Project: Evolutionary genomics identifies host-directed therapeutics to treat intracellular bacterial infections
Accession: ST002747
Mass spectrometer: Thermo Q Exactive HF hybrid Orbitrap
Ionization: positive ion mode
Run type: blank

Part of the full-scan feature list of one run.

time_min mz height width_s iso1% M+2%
10.32 815.7831 8.7e4 5 - -
10.32 331.2030 7.9e4 96 - -
10.33 808.7392 2.1e5 10 57 25
10.34 666.5671 7.7e4 22 - -
10.35 301.7938 1.5e5 10 - -
10.35 1350.3733 1.3e5 4 120 -
10.35 1391.4005 1.1e5 4 136 -
10.36 266.2439 8.8e4 52 - -
10.37 839.7100 9.1e4 10 - -
10.38 228.0690 9.6e4 97 - -
10.39 441.2099 9.6e4 86 - -
10.42 356.3273 9.2e4 126 - -
10.42 354.1606 1.8e5 88 - -
10.42 317.0697 1.1e5 44 - -
10.42 335.1254 8.9e4 73 - -
10.44 632.5986 9.0e4 13 - -
10.46 314.1468 9.5e4 94 - -
10.46 340.2931 7.8e4 36 - -
10.47 315.2312 1.2e5 7 - -
10.47 522.4731 1.1e5 3 - -
10.47 640.6632 8.4e4 13 - -
10.47 599.5805 8.1e4 13 - -
10.47 226.1802 1.4e5 7 - -
10.47 469.3931 1.2e5 38 - -
10.47 620.5613 7.8e4 50 - -
10.48 283.1752 1.7e5 14 - -
10.48 562.4023 1.7e5 13 - -
10.48 460.3578 1.5e5 8 - -
10.48 681.7065 9.0e4 4 - -
10.49 860.8401 1.9e5 6 - -
10.49 702.5367 1.6e5 5 - -
10.49 337.2356 1.4e5 22 - -
10.49 917.9049 1.3e5 5 - -
10.49 548.5399 1.0e5 3 - -
10.49 342.2466 8.9e4 4 - -
10.50 423.2829 2.8e5 7 - -
10.50 694.7185 1.7e5 9 - -
10.50 502.4986 1.5e5 39 - -
10.50 234.0973 1.2e5 101 - -
10.50 225.1791 1.0e5 3 - -
10.50 305.1788 8.9e4 32 - -
10.50 902.7411 3.6e5 5 68 -
10.50 301.7985 3.5e5 2 - -
10.50 977.6889 2.3e5 4 - -
10.50 1004.7083 1.7e5 5 63 -
10.50 322.2852 1.6e5 41 - -
10.50 557.4456 1.4e5 25 - -
10.50 955.9380 1.2e5 3 - -
10.50 970.7308 1.2e5 4 - -
10.50 224.9710 1.1e5 4 - -
10.50 663.5221 1.1e5 4 - -
10.50 463.3099 1.0e5 10 - -
10.50 507.4243 8.6e4 4 - -
10.50 881.8357 8.1e4 5 - -
10.50 228.7204 8.0e4 3 - -
10.51 1021.8745 5.1e5 5 - -
10.51 796.7393 4.9e5 6 65 -
10.51 892.7127 3.7e5 5 53 53
10.51 884.8552 2.8e5 4 - -
10.51 524.4759 2.0e5 5 - -
10.51 224.9656 1.3e5 4 - -
10.51 379.2839 1.3e5 4 - -
10.51 279.0933 1.3e5 3 - -
10.51 726.5026 1.3e5 17 - -
10.52 849.7257 1.5e5 4 - -
10.52 794.5843 1.4e5 5 - -
10.52 472.4113 1.2e5 7 - -
10.52 309.1309 1.2e5 31 - -
10.52 258.2792 1.2e5 31 - -
10.52 228.4751 1.1e5 4 - -
10.52 644.5610 1.1e5 8 - -
10.52 251.0002 1.0e5 8 - -
10.52 307.1750 9.9e4 10 - -
10.52 301.7884 5.2e5 6 - -
10.52 902.8867 4.5e5 5 - -
10.52 866.8176 1.6e5 5 - -
10.52 508.4574 1.4e5 8 - -
10.52 618.5462 1.3e5 3 - -
10.52 308.2068 1.3e5 7 - -
10.52 478.4468 1.3e5 10 - -
10.52 827.7860 1.2e5 5 - -
10.52 585.4767 9.7e4 12 - -
10.52 633.6370 9.3e4 5 - -
10.52 601.4719 9.3e4 10 - -
10.53 523.4720 5.3e5 5 - -
10.53 1022.8776 3.3e5 5 38 -
10.53 892.8331 2.3e5 9 62 -
10.53 608.5255 2.2e5 150 - -
10.53 801.6930 1.7e5 6 - -
10.53 614.4091 1.6e5 4 - -
10.53 228.4692 1.3e5 5 - -
10.53 550.5115 1.1e5 8 - -
10.53 442.3529 1.1e5 6 - -
10.54 828.7165 2.8e5 7 - -
10.54 869.8195 1.6e5 6 - -
10.54 880.8322 1.5e5 6 - -
10.54 501.4086 1.5e5 7 - -
10.54 519.4968 1.4e5 4 - -
10.54 707.4918 1.2e5 7 - -
10.54 586.5382 1.1e5 6 - -
10.54 342.3088 1.1e5 5 - -
10.54 640.6633 9.5e4 7 - -
10.54 420.2594 9.4e4 12 - -
10.54 487.3925 8.2e4 3 - -
10.55 668.6931 1.3e5 3 - -
10.55 554.4628 8.0e4 17 - -
10.55 932.8642 4.9e5 8 53 -
10.55 918.8487 3.4e5 8 63 -
10.55 905.8357 1.2e5 5 - -
10.55 414.2682 1.2e5 23 - -
10.55 618.4650 1.1e5 24 - -
10.55 223.2170 9.5e4 22 - -
10.55 692.6184 9.4e4 11 - -
10.56 906.8477 3.2e5 7 70 -
10.56 863.7831 1.2e5 6 51 -
10.56 626.6473 9.1e4 5 - -
10.57 827.7104 4.5e5 7 - -
10.57 876.7968 4.4e5 11 - -
10.57 646.5767 1.1e5 30 - -
10.58 315.2312 1.5e5 12 - -
10.58 930.8485 1.3e5 6 - -
10.58 960.8873 8.6e4 8 - -
10.58 904.8324 1.7e5 7 - -
10.58 343.2624 1.5e5 37 - -
10.60 879.7417 5.6e5 9 - -
10.60 944.8647 2.2e5 11 74 -
10.60 889.7991 1.6e5 8 - -
10.61 915.8137 1.4e5 8 65 -
10.61 958.8800 3.2e5 9 72 -
10.61 328.1758 7.7e4 22 - -
10.63 781.5729 1.2e5 21 - -
10.63 241.2219 9.4e4 23 - -
10.63 256.2634 8.3e4 23 - -
10.63 880.7452 3.5e5 9 34 -
10.63 1425.3913 1.9e5 4 96 67
10.63 1466.4179 1.5e5 5 100 79
10.63 1465.4176 9.0e4 5 - -
10.63 895.7148 8.6e4 7 60 -
10.64 906.7606 1.2e5 9 - -
10.64 984.8949 9.9e4 8 - -
10.65 443.3346 1.1e5 21 - -
10.65 723.5128 8.7e4 20 - -
10.66 900.8021 3.8e5 12 73 -
10.66 329.1571 2.4e5 26 - -
10.67 905.7573 1.7e5 8 - -
10.68 595.5882 2.3e5 22 - -
10.68 399.3083 1.1e5 22 - -
10.71 810.7546 2.7e5 10 67 -
10.71 394.2335 8.1e4 12 - -
10.71 816.7132 7.9e4 10 - -
10.71 589.5312 1.4e5 22 - -
10.72 842.7292 8.4e4 8 - -
10.72 266.2438 8.2e4 22 - -
10.73 815.7102 1.3e5 10 - -
10.73 361.2349 9.0e4 21 - -
10.75 327.2013 8.1e4 23 - -
10.76 863.7895 3.1e5 7 - -
10.76 836.7701 3.1e5 9 71 -
10.77 721.5073 5.8e5 21 - -
10.77 623.6202 2.1e5 22 - -
10.77 867.7416 1.8e5 7 - -
10.77 413.3240 7.9e4 19 - -
10.78 947.8834 8.5e4 8 - -
10.78 893.7569 8.2e4 6 - -
10.79 862.7862 4.7e5 7 - -
10.79 841.7262 1.4e5 9 - -
10.79 868.7452 1.1e5 9 - -
10.80 926.8172 1.1e5 15 75 -
10.81 722.5079 2.7e5 22 - -
10.84 596.5919 9.7e4 6 - -
10.84 385.2927 8.1e4 22 - -
10.86 569.4335 8.9e4 20 - -
10.86 285.1309 2.4e5 22 - -
10.86 301.7956 1.6e5 7 - -
10.86 1159.0273 1.1e5 5 - -
10.87 397.1835 5.3e5 146 23 -
10.87 1157.0217 2.8e5 6 - -
10.87 1539.4349 1.1e5 3 106 -
10.87 441.2098 1.1e5 23 - -
10.88 1144.0085 2.1e5 6 44 -
10.88 1499.4103 1.2e5 5 110 91
10.90 1143.0052 2.3e5 6 - -
10.91 1158.0246 2.3e5 6 - -
10.91 442.3010 1.1e5 22 - -
10.91 413.2668 3.0e5 186 - -
10.91 441.2976 2.1e5 25 - -
10.91 668.6937 1.2e5 11 - -
10.91 626.6472 8.0e4 3 - -
10.91 633.6375 7.7e4 8 - -
10.92 377.2300 1.6e5 7 - -
10.92 892.8267 1.5e5 6 - -
10.92 317.0697 1.3e5 28 - -
10.92 681.7057 1.1e5 3 - -
10.93 894.8485 3.5e5 6 68 -
10.93 800.7167 2.0e5 11 44 -
10.93 871.7160 1.5e5 4 - -
10.93 588.5523 1.0e5 14 - -
10.93 560.5210 9.9e4 16 - -
10.93 647.4595 9.3e4 4 - -
10.93 787.7048 9.2e4 5 - -
